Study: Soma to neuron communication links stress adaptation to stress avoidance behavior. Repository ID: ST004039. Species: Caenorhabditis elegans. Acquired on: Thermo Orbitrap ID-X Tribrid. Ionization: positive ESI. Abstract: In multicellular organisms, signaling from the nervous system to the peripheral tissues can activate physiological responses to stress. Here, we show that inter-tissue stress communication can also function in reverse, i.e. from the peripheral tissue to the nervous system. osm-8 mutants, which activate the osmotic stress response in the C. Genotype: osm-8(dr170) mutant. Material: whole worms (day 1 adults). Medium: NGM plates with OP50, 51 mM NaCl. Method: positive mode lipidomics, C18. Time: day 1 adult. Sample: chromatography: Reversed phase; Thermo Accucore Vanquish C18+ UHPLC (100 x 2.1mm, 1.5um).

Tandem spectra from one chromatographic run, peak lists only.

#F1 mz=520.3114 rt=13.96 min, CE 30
59.060:83
77.872:52
88.112:100
99.136:48
166.107:51
389.262:44

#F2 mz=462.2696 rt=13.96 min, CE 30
88.112:100
97.065:71
97.073:33
102.128:39
290.228:33
339.157:36

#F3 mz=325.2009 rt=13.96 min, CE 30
59.289:81
66.276:90
87.490:92
89.050:88
224.602:100
295.667:85

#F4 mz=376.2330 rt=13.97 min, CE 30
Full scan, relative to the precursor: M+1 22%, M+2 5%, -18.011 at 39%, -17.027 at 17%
59.060:36
88.112:100
97.065:42
99.044:62
229.946:35
264.038:42
340.186:36

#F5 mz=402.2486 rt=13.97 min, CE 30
54.398:30
73.793:30
88.112:100
103.366:31

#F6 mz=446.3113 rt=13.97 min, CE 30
59.060:55
61.945:30
88.112:100
102.128:54
126.862:29
128.868:31
238.137:31

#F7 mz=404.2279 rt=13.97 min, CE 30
59.060:37
78.966:24
88.112:100
141.102:23

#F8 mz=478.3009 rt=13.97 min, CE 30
52.631:6
59.060:7
69.281:8
88.112:100
211.785:6

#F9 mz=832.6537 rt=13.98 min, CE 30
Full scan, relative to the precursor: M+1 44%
105.880:9
184.073:100
186.942:8
286.182:8
656.691:10

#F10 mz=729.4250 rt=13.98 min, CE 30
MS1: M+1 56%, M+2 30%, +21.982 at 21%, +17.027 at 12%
194.996:4
247.066:4
279.089:6
285.172:4
303.182:7
427.251:100
428.254:10
463.456:3
572.706:3
629.102:4
666.595:4

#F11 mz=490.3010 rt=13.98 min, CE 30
59.060:44
79.938:31
88.112:100
99.044:42
160.029:34
173.876:30
182.842:33
400.938:29

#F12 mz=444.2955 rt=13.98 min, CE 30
53.475:39
59.060:37
59.626:42
63.270:37
88.112:100
183.333:35
216.868:40

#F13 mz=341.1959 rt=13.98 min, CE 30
89.897:94
106.102:94
198.172:100

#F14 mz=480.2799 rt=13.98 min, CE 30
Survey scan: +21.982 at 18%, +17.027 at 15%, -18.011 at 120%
59.060:63
86.902:47
88.112:100
344.691:55
374.301:49

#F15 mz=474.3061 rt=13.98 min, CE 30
59.060:74
70.319:38
88.112:100
116.129:44
146.298:46
205.389:38

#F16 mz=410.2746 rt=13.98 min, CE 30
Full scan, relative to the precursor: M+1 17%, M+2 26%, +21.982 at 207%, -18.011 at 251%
67.999:100
246.311:98

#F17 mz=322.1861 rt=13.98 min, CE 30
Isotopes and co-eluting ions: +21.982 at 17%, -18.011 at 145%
57.033:95
72.257:89
91.107:74
192.377:86
239.447:100

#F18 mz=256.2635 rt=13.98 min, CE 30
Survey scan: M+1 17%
193.123:21
256.264:100

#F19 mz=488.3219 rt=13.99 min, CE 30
59.061:36
68.988:34
72.099:34
86.891:32
88.112:100
97.954:38
102.128:38
214.217:35

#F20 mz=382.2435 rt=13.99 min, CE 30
78.283:57
88.112:100
91.929:63

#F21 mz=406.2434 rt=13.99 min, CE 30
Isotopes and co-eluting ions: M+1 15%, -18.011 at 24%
88.112:100
251.058:47

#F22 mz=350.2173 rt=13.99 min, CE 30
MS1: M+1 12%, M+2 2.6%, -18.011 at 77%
56.957:77
91.005:83
111.049:97
204.168:100
284.238:88

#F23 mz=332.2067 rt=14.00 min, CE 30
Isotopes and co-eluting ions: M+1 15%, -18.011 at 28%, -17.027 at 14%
50.128:53
88.112:100
112.919:54
267.782:51
303.637:46

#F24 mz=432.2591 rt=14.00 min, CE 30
52.045:18
59.060:32
88.112:100
106.902:19

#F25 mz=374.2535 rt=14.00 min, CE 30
59.060:62
88.112:100
127.864:41
272.213:43

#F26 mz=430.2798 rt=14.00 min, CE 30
56.049:29
88.112:100
102.128:36
111.953:32
191.193:29

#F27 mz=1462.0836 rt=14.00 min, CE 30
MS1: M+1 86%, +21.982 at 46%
191.182:24
577.519:66
603.535:100
834.556:24

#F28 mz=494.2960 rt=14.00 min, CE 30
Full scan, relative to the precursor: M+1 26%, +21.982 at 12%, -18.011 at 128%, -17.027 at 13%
62.786:88
65.387:80
82.259:88
88.624:81
113.060:100
220.453:92
241.974:89
283.846:85
404.636:90

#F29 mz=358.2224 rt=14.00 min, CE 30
52.062:22
58.158:25
79.420:26
87.152:25
88.112:100
102.128:29

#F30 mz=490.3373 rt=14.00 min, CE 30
59.060:40
85.995:32
88.112:100
383.924:36

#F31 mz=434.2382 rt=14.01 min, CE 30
59.061:44
74.096:43
79.108:38
88.112:100
170.002:41
193.773:38

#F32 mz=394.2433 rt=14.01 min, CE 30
52.821:65
73.818:63
88.112:100
209.319:82
240.519:68

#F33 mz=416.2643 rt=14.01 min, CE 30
60.966:33
73.633:35
88.112:100
187.182:41
210.295:33
256.580:36

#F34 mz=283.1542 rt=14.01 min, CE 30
100.366:81
104.993:100

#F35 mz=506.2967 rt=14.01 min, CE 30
88.112:100
97.065:52
101.035:37
138.835:44
144.830:33
335.079:39

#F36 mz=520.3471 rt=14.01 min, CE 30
59.060:100
88.111:98
100.953:77
382.825:91

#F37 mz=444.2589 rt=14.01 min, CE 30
59.060:60
88.112:100
133.099:49
155.131:56

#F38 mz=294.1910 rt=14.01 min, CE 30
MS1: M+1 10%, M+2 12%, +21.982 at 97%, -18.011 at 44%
65.827:100
70.482:86
90.286:78
128.735:85
130.495:84
179.281:96
180.004:84

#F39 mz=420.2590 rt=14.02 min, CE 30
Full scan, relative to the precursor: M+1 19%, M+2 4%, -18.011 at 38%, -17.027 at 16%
59.060:100
88.112:98
91.931:69
119.099:73
138.997:78
236.995:92

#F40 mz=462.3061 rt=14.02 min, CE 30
71.001:52
88.112:100
102.128:66
315.093:48

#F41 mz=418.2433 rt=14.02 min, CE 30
59.060:68
82.973:42
86.033:42
88.112:100
371.791:46

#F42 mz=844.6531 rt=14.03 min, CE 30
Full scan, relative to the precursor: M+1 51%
125.000:2
184.073:100
386.883:1
786.596:8

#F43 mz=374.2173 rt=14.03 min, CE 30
76.894:38
84.893:37
88.112:100
95.077:31

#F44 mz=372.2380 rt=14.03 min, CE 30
64.913:45
88.112:100
154.928:46
166.008:45
211.260:48

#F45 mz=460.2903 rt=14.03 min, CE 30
88.112:82
98.884:52
119.086:54
159.066:78
383.316:100

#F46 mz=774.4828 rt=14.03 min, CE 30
86.096:2
124.999:1
184.073:100

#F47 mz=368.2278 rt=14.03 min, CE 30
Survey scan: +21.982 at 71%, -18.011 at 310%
91.114:85
218.826:92
245.801:88
335.310:100

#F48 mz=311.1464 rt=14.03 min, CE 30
53.550:72
62.554:77
65.380:72
70.349:72
84.413:74
96.427:70
109.101:100
167.695:86

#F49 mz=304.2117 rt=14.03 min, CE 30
62.198:100
113.857:76

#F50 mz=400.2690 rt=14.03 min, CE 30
74.096:40
88.112:100
102.128:69
121.944:52

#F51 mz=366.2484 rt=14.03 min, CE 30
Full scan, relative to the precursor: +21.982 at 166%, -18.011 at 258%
61.958:100
81.145:89
82.322:99
264.593:87

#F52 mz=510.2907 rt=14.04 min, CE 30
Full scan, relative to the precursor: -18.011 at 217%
59.735:86
63.597:81
68.129:80
88.112:100
155.308:82
173.652:83
495.317:88

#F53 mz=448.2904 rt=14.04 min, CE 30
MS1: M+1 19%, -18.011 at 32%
88.112:100
107.860:26
129.962:29
319.679:28
394.718:27

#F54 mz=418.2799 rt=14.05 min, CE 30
71.944:60
82.794:61
83.651:63
88.112:100
88.221:68
97.361:71
236.586:63
256.542:67
348.416:69

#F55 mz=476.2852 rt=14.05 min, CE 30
51.919:67
88.112:100
126.138:58
132.175:60
383.435:66

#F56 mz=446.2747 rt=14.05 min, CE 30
88.112:100
100.923:35
164.824:34
171.817:40
429.841:44

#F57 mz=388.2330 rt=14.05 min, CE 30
51.818:16
77.080:16
88.112:100
99.237:20
113.796:20
180.688:19
232.592:19

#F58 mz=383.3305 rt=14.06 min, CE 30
63.431:15
68.387:16
78.350:15
88.112:17
98.654:18
202.379:18
277.697:17
383.331:100

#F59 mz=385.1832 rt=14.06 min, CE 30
88.112:68
97.064:81
109.065:100
123.080:52
191.989:52
220.842:66

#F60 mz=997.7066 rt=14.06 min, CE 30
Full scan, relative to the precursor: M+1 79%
110.963:84
113.013:75
150.162:84
237.753:85
385.761:92
668.683:87
773.318:100

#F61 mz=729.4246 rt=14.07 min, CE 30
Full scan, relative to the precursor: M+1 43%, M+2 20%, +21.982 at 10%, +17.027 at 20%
100.078:6
176.027:6
194.997:7
303.180:9
427.251:100
428.248:6
487.215:6

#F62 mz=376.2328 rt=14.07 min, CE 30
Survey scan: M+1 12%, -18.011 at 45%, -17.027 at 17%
88.111:100
90.942:67
97.065:70
122.138:67
123.081:86
143.880:86
245.018:80

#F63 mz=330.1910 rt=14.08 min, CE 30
62.647:91
75.034:87
77.505:89
79.271:100
89.810:91
170.318:96
328.260:95

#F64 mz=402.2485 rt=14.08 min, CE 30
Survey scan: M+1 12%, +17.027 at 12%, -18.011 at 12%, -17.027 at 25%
59.009:40
71.095:40
88.112:100
102.128:69

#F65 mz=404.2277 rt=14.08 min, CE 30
70.160:60
88.112:100
97.545:67
101.664:64
112.514:63
128.625:59
165.587:61
235.475:63
273.007:70
285.693:64

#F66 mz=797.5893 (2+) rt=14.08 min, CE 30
184.052:4
184.073:100
185.077:3
490.331:8
518.362:6
603.540:4
614.520:5
625.516:10
626.526:3
738.516:5
749.505:10
750.515:6
786.606:6
787.600:4
797.588:6
808.588:16
809.582:4
1548.444:3

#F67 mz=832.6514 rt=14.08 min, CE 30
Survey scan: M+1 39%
127.262:10
128.055:11
140.225:8
144.305:11
184.073:100
747.277:10

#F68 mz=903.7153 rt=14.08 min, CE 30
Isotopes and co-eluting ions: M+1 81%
184.073:100
300.015:6
301.012:8
404.968:5
490.333:19
518.362:12
786.611:10
826.734:4

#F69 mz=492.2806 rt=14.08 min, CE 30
99.044:70
102.128:100
217.364:58
278.535:80

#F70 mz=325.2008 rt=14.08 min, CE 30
79.476:100
86.574:91
103.900:88
117.585:81
118.608:89
208.625:94

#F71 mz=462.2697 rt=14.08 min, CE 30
88.112:100
334.855:83
356.380:73
435.766:79

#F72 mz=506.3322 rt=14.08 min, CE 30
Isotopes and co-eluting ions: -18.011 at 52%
88.112:100
97.951:52

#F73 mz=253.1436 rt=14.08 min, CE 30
76.715:82
86.439:100
91.422:86
139.929:92
195.661:94

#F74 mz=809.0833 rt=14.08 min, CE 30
86.096:20
95.085:3
97.101:1
109.101:2
121.101:2
123.117:1
135.117:2
146.982:100
147.985:2
149.132:1
453.236:3
481.269:3
603.534:27
604.538:10
625.516:50
626.519:20
749.508:29
750.511:13
